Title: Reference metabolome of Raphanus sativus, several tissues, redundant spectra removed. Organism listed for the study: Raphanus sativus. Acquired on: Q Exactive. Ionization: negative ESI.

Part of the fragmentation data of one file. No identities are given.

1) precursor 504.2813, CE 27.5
strong (>30%): 61.9883
weak (<5%): 78.9592 152.9960

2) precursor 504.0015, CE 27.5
strong (>30%): 61.9883 219.9776
medium (5-30%): 59.0138 174.9926 204.0004 217.0031 218.0066 360.0173 361.0135 361.9865
weak (<5%): 201.0250 202.0269 203.0223 220.9968 359.0160

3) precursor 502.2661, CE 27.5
strong (>30%): 61.9883

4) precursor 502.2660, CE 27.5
strong (>30%): 61.9883

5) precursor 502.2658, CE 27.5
strong (>30%): 61.9883

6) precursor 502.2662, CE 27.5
strong (>30%): 61.9883

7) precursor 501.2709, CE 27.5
strong (>30%): 59.0138
medium (5-30%): 61.9883
weak (<5%): 71.0139 399.2400

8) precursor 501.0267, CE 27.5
strong (>30%): 59.0138 201.0257 217.0031 359.0148
medium (5-30%): 174.9925 360.0177
weak (<5%): 157.0355 202.0265 218.0059 343.0372

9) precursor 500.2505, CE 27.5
strong (>30%): 61.9883

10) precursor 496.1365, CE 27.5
strong (>30%): 61.9883

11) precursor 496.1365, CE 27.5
strong (>30%): 61.9884

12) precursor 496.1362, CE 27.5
strong (>30%): 61.9883
weak (<5%): 63.9624 96.9602 277.9595

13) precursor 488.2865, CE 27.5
strong (>30%): 61.9883 152.9959
medium (5-30%): 78.9590 253.2172 267.2275 431.2166 456.2103
weak (<5%): 76.0935 104.1183 125.0449 171.0066 253.0945

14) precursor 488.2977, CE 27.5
strong (>30%): 61.9883 252.2051
medium (5-30%): 251.2016
weak (<5%): 59.0138 253.0927 254.0968

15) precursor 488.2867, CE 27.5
strong (>30%): 61.9883
medium (5-30%): 152.9962
weak (<5%): 59.0138 154.8496 378.4351 405.9933

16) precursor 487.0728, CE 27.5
strong (>30%): 115.0035 133.0144 135.0455 179.0346
medium (5-30%): 61.9882 70.8964 71.0137 112.9291 134.0376 145.0616 200.2186 201.0165 203.7903 255.9676
weak (<5%): 59.0139

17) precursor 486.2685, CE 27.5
strong (>30%): 88.0404 337.2172
medium (5-30%): 338.2205 486.2694
weak (<5%): 147.0813 163.1129 187.1125 309.2231

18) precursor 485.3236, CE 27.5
strong (>30%): 61.9884
weak (<5%): 59.0137

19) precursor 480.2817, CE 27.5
strong (>30%): 61.9883 283.2643
medium (5-30%): 78.9590 196.0380 284.2675
weak (<5%): 70.0880 140.0118 152.9960 245.0431

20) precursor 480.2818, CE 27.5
strong (>30%): 61.9884
medium (5-30%): 78.9592 152.9961 245.0431 253.2167
weak (<5%): 63.0088 77.0955 116.1155 292.1526 348.2246 362.7646

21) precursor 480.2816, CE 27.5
strong (>30%): 61.9883
weak (<5%): 78.9590 245.0433 255.2328 283.2632

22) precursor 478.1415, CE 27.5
strong (>30%): 61.9883
weak (<5%): 146.9660

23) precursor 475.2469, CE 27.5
strong (>30%): 59.0139 61.9882 78.9591 92.9873 117.9050 211.1351 277.2162

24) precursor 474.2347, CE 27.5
strong (>30%): 61.9883
weak (<5%): 277.2162

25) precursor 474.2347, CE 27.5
strong (>30%): 61.9883 78.9591
medium (5-30%): 96.9697 152.9959 171.0065
weak (<5%): 277.2171

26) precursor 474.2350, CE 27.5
strong (>30%): 61.9883 277.2173
medium (5-30%): 78.9591 196.0382 278.2208
weak (<5%): 140.0118 214.0489

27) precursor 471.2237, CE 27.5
strong (>30%): 59.0139
weak (<5%): 71.0139 73.0295 96.9602 101.0245 385.1264 471.2282

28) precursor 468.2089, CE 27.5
strong (>30%): 61.9883
medium (5-30%): 59.0138
weak (<5%): 70.0098

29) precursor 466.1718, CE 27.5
strong (>30%): 147.0453 164.0717
medium (5-30%): 61.9884 72.0091 96.9603 119.0507 133.0143 163.0399 165.0753
weak (<5%): 71.0139 72.9930 74.9910 78.9592 95.9526 115.0037 138.0323 200.9713 241.9985

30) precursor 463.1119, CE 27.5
strong (>30%): 149.0010 194.9886 463.1116
medium (5-30%): 78.9590
weak (<5%): 195.9924
